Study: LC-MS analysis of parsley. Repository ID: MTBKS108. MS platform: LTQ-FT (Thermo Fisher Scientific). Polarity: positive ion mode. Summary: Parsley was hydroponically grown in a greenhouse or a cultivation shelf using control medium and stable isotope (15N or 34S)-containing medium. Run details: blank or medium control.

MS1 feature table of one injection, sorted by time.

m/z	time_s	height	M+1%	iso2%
613.9058	6291	1.7e4	-	-
480.4561	6291	1.5e4	-	-
1004.5526	6291	9.8e3	-	-
540.4476	6291	9.8e3	-	-
581.6117	6293	2.3e4	-	-
581.6330	6295	1.7e4	-	-
249.2061	6295	1.1e4	-	-
611.1840	6297	2.9e4	-	-
650.0473	6297	1.8e4	-	-
1381.3196	6297	1.7e4	-	-
526.2408	6297	1.7e4	-	-
613.9341	6297	1.3e4	-	-
480.4778	6297	1.2e4	54	-
1105.0709	6297	1.2e4	-	-
581.6004	6299	2.4e4	-	-
650.0286	6299	2.3e4	-	-
613.9167	6299	1.7e4	-	-
736.6940	6299	1.6e4	-	-
690.6533	6299	1.4e4	-	-
1105.0258	6299	1.3e4	-	-
552.5285	6299	1.3e4	-	-
354.3186	6306	1.8e4	22	-
681.4817	6306	1.4e4	49	-
395.2203	6306	1.3e4	-	-
438.2175	6308	4.2e4	-	-
466.2490	6308	3.4e4	-	-
676.4838	6308	3.0e4	50	-
391.2844	6308	2.9e4	23	-
648.4525	6308	2.5e4	35	-
452.2698	6308	2.4e4	-	-
512.2727	6308	1.4e4	-	-
471.2462	6308	1.2e4	-	-
581.5873	6311	1.5e4	-	-
526.1960	6311	1.4e4	-	-
182.9852	6311	1.3e4	-	-
182.9845	6311	1.1e4	-	-
736.6713	6311	1.1e4	-	-
480.4412	6311	1.1e4	-	-
413.2661	6311	1.0e4	-	-
581.5967	6317	1.4e4	-	-
650.0160	6317	1.3e4	-	-
526.2079	6317	1.3e4	-	-
480.4518	6317	1.0e4	-	-
581.5811	6321	1.6e4	-	-
650.0017	6321	1.4e4	-	-
613.8913	6321	1.2e4	-	-
480.4379	6321	1.0e4	-	-
736.6611	6323	1.0e4	-	-
581.5731	6323	1.0e4	-	-
324.2070	6325	1.3e4	-	-
